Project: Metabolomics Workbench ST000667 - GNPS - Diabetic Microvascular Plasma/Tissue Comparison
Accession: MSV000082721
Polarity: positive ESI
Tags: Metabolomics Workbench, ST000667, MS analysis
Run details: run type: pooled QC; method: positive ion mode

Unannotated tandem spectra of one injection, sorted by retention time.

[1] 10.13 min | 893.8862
strong (>30%): 521.4535 547.4695 549.4828 575.4985
medium (5-30%): 237.2204 239.2368 311.2560 523.4664 548.6509 551.0197 551.5156 577.5164 594.5183 603.5266 603.5438 606.5519 620.5370 825.6924 828.6694 846.6581 846.6805 858.7067 876.7223 876.7752
weak (<5%): 552.1655 605.5517 825.6679 827.7122

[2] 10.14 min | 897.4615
strong (>30%): 597.4841 599.4989 600.5040 601.5145
medium (5-30%): 598.4874 602.5191 879.7372 880.7405
weak (<5%): 261.2212 263.2369

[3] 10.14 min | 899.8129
strong (>30%): 599.4942 600.5010 601.5071 602.5125 603.5219 882.7490
medium (5-30%): 59.0635 598.4868 604.5226 864.7374
weak (<5%): 263.2348 597.4861 881.7418

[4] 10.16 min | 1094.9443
strong (>30%): 668.6490 1059.9248 1076.9253 1077.9371 1094.9402
medium (5-30%): 648.6216 650.6393
weak (<5%): 264.2684 427.2971 429.3175 615.6187 630.6183 632.6287 633.6342 666.6356 1072.8971

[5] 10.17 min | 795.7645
strong (>30%): 521.4526 522.4567 523.4687 524.4717 549.4831 550.4877
medium (5-30%): 495.4385 496.4409 551.4988 552.5013 577.5138 578.5175

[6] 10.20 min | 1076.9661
strong (>30%): 1058.9254
medium (5-30%): 264.2686 614.6209 632.6303
weak (<5%): 650.6425

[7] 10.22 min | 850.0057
strong (>30%): 549.4773 550.4844 551.4903 552.4934 574.4876 575.4922 576.4974 577.5060 578.5091
medium (5-30%): 548.4715 573.4840 602.5191 603.5223 604.5247 832.7316
weak (<5%): 547.4653 814.7214 847.0270

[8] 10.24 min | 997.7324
strong (>30%): 195.0340 997.7391
medium (5-30%): 143.1248 573.4710 601.5048 629.4474 651.5125 847.7440 877.7067 920.6507 955.7296 980.6589 980.6915 980.7545
weak (<5%): 152.9922 341.3042 599.4980 652.5258 937.7509

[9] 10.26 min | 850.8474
strong (>30%): 551.4921 552.4932 553.4988 575.4896 576.4952 577.5042 578.5123 579.5129
medium (5-30%): 548.4832 549.4813 550.4819 550.5137 554.5024 574.4849 603.5148 604.5308 605.5354 815.6403 815.6608 817.6401 833.7393
weak (<5%): 59.0630 264.2438 573.4855 580.5262 815.7250 848.0169 848.0601

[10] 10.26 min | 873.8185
strong (>30%): 573.4824 574.4856 575.4965 576.5001 599.4974 600.5008 601.5135 602.5154 856.7379
medium (5-30%): 263.2365 264.2395 577.5143 578.5164 604.5314 838.7298 870.9650
weak (<5%): 245.2255 261.2211 313.2722 337.2720 338.2757 339.2876 855.7330

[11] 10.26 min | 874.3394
strong (>30%): 574.4874 575.4981 576.5013 599.4996 600.5026 602.5174 856.7405
medium (5-30%): 573.4840 577.5081 578.5176 601.5131 857.7448
weak (<5%): 263.2358 603.5232 838.7311

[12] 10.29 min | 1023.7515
strong (>30%): 195.0350 1023.7474
medium (5-30%): 903.7458 963.7306 1006.6890
weak (<5%): 116.9672 601.5093 877.7161

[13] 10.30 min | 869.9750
strong (>30%): 561.4843 563.5014 575.5012 589.5106 601.5120
medium (5-30%): 207.9946 237.2172 547.4581 573.4883 587.4826 587.5106 589.4771
weak (<5%): 597.4551 601.5339

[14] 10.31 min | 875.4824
strong (>30%): 575.4923 576.5005 577.5060 578.5110 600.5010 601.5057 602.5131 857.7386
medium (5-30%): 573.4808 574.4845 579.5197 599.4979 603.5208 604.5272 858.7480
weak (<5%): 263.2347 580.5214 839.7302

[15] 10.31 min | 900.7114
strong (>30%): 600.5020 601.5076 602.5165 603.5203 883.7581
medium (5-30%): 599.4987 604.5337 605.5353 865.7481 882.7555
weak (<5%): 263.2357 264.2389 897.8923

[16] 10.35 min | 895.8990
strong (>30%): 573.4844 587.5001 589.5126 599.4983 601.5165
medium (5-30%): 251.2374 263.2403 265.2541 339.2843 551.5000 575.5019 578.5225 591.5288 603.5247 615.5333 827.6790 827.7173 829.7065 848.6533 851.7067 860.7109 869.7602
weak (<5%): 285.2314 591.8129 598.4843 613.5065 617.5483 878.7874

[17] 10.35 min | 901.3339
strong (>30%): 600.5042 601.5103 602.5200 603.5233 883.7620
medium (5-30%): 596.8525 599.4996 604.5336 605.5383 612.8821 865.7485
weak (<5%): 597.8599 626.5150 627.5208 884.7638

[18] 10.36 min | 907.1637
strong (>30%): 903.7357
medium (5-30%): 100.1116 102.1288 575.4985 578.5150 591.5285 603.5275 605.5446 621.4803 623.4963 624.4893 626.5161
weak (<5%): 311.2402 578.5405 601.5172 604.5115 625.5106 848.7314 871.8810 889.7789

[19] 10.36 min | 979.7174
strong (>30%): 599.5041 611.4662 639.4860
medium (5-30%): 327.2273 601.4957 601.5211 603.5421 605.5512 637.4780 637.5020 638.0574 639.5199 699.4695 803.7145 827.7214 893.7339 906.7614 919.6678 919.8252
weak (<5%): 613.4797 632.5651

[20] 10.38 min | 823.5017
strong (>30%): 549.4837 550.4870 551.4987 552.5027
medium (5-30%): 523.4686 524.4720 577.5153 578.5181

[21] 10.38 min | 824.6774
strong (>30%): 549.4836 550.4873 551.4915 552.5024 553.5061
medium (5-30%): 523.4673 524.4717 525.4747 577.5140 578.5187 579.5217

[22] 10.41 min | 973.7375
strong (>30%): 195.0404 575.4949 853.7167 854.7115 854.7543 891.7444 913.6958 913.7278 973.7232
medium (5-30%): 119.0815 204.1754 576.5175 577.5128 603.5237 649.5011 853.6934 878.5936 879.7267 891.7240 929.7571 931.7313 956.6974

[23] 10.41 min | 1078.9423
strong (>30%): 1060.9404 1078.9489
medium (5-30%): 195.0355 264.2688 614.6221 632.6313
weak (<5%): 429.3226

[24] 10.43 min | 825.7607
strong (>30%): 551.4918 552.4935 825.7543
medium (5-30%): 550.4838 553.5008 554.5079 578.5175 579.5256 580.5256
weak (<5%): 524.4707 525.4795 526.4808 549.4872 577.5292 808.7151

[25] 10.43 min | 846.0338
strong (>30%): 548.5392 661.5911 661.6201

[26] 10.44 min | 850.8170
strong (>30%): 551.4938 552.5030 553.5068 575.4993 576.5029 577.5062
medium (5-30%): 549.4825 550.4878 578.5185 579.5212 605.5347
weak (<5%): 604.5333 833.7440

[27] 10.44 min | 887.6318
strong (>30%): 575.4973 577.5138 601.5131 603.5273
medium (5-30%): 239.2385 263.2384 265.2543 313.2745 319.2648 337.2764 339.2923 573.4897 576.5109 577.0689 587.5023 588.5010 588.5207 589.5164 590.5142 592.5380 599.4990 600.5021 602.5178 604.5312 839.7433 857.7480 870.7517 874.7802

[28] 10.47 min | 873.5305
strong (>30%): 575.5026 577.5139 601.5186
medium (5-30%): 573.4792 574.4867 576.4874 576.5140 599.4993 600.5002 602.5212 603.5247 688.6324 857.7482
weak (<5%): 245.2235 263.2349

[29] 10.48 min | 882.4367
strong (>30%): 879.7399
medium (5-30%): 575.4988 577.4989 577.5128 597.4896 598.4903 599.4908 623.5057 625.5280 878.9185

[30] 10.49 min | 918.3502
strong (>30%): 613.8869 918.3430
medium (5-30%): 612.8813 614.8923

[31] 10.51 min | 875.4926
strong (>30%): 575.4999 576.5038 577.5157 578.5195 601.5159 602.5198
medium (5-30%): 573.4835 603.5297 604.5348 857.7531 858.7563
weak (<5%): 263.2365 574.4847

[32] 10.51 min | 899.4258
strong (>30%): 575.5007 576.5060 577.5135 601.5142 602.5161
medium (5-30%): 313.2681 551.4932 578.5122 578.5450 599.4968 600.5067 603.5291 625.5156 881.7540 882.7595
weak (<5%): 239.2302 265.2536 579.5333 597.4867 882.7328 883.7604 883.8023 896.8863

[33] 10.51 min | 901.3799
strong (>30%): 601.5130 603.5283
medium (5-30%): 263.2368 265.2521 339.2888 599.4995 602.5207 604.5360 883.7682 884.7706
weak (<5%): 605.5446 627.5311 865.7582

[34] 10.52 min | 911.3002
strong (>30%): 911.3018
medium (5-30%): 606.8445 607.8514 608.8589 609.8631 610.8716 611.8745 612.8821 905.7485
weak (<5%): 601.5115 603.5390 605.8284 606.5314 613.8737 613.9027 623.4998 625.5110 627.5303 628.5272

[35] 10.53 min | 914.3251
strong (>30%): 609.8621 610.8692 914.3203
medium (5-30%): 611.8755 612.8828 613.8893
weak (<5%): 608.8611

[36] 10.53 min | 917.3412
strong (>30%): 612.8829 613.8882 917.3408
medium (5-30%): 611.8743
weak (<5%): 614.8897

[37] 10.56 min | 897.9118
strong (>30%): 575.4985 589.5126 591.5314 601.5143 603.5291 615.5320 617.5475
medium (5-30%): 247.2393 265.2520 339.2870 551.5031 573.4871 577.5081 587.4958 600.5063 602.5151 871.7680 879.7712 880.7911 888.8019
weak (<5%): 208.0039 325.2699 327.2918 587.6252 606.4636 629.5370 829.7167 880.7343

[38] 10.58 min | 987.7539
strong (>30%): 905.7576
medium (5-30%): 829.7288 881.7498
weak (<5%): 551.5093

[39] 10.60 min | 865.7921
strong (>30%): 865.7882
medium (5-30%): 59.0632 551.4973 577.5117
weak (<5%): 239.2378 247.2362 265.2505 313.2724 549.4858 563.4942 564.4948 565.5146 566.5225 575.6751 578.5217 578.8839 579.0875 579.2765 579.5192 579.6541 583.5177 590.5199 591.5290 592.5309 594.5453 605.5509 850.7579 850.7704

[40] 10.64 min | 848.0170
strong (>30%): 573.4854 574.4927 575.4973 576.4998 662.5972 662.6512
medium (5-30%): 549.4764 550.4875 551.4979 574.4705 575.5226 576.4744 576.5159 662.6158 829.6796 829.7252 830.7166 830.7410

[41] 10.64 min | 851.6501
strong (>30%): 551.5001 552.5036 577.5155 578.5190
weak (<5%): 550.4881

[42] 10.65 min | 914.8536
strong (>30%): 601.5129 615.5297 617.5454
medium (5-30%): 599.4973 603.5273 605.5363 619.5593 629.5497 897.7825
weak (<5%): 339.2865 575.4961 587.4916 613.5157 879.7720

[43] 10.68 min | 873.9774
strong (>30%): 573.4851 574.4807 575.5026 576.5076 601.5126 602.5159 688.6268
medium (5-30%): 184.0759 574.4974 577.5276 599.5137 600.4881 600.5102 602.5422 603.5317 800.7281 856.6970 856.7241 856.7566
weak (<5%): 219.2085 574.5071 599.4716 599.5027

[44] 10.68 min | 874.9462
strong (>30%): 575.4992 577.5148 601.5142
medium (5-30%): 603.5303 689.6407 857.7527

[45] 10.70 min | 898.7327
strong (>30%): 898.7368
medium (5-30%): 599.4984 601.5142 882.7479
weak (<5%): 600.4966 603.5236 603.5491 713.6382 881.7587

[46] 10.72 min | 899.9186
strong (>30%): 577.5193 591.5286 599.4938 600.5027 601.5149 602.5177 603.5366 882.7463
medium (5-30%): 237.0845 263.2331 265.2566 339.2884 575.4943 589.5145 591.5718 593.5424 604.5269 617.5442 619.5663
weak (<5%): 601.5613 604.5402 617.5772

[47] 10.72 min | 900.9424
strong (>30%): 601.5151 603.5309
medium (5-30%): 599.5015 883.7676

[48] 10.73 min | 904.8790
strong (>30%): 602.5190 603.5256 604.5336 605.5375 606.5513 607.5535
medium (5-30%): 601.5162 630.5496 631.5549 887.7922 901.9047
weak (<5%): 265.2517 576.5039 577.5095 869.7811

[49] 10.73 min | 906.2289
strong (>30%): 603.5245 604.5318 605.5385 606.5436 607.5538
medium (5-30%): 602.5186 608.5570 888.7959
weak (<5%): 59.0632 601.5167 631.5567 632.5612

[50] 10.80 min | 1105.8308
strong (>30%): 195.0357 1105.8251
medium (5-30%): 869.7584 895.7835 911.7761 921.7764
weak (<5%): 116.9672 603.5256 909.7596 910.7743 1088.6852 1088.9747

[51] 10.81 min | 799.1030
strong (>30%): 217.0168 411.0440 605.0696
medium (5-30%): 799.0947
weak (<5%): 393.0391 587.0620
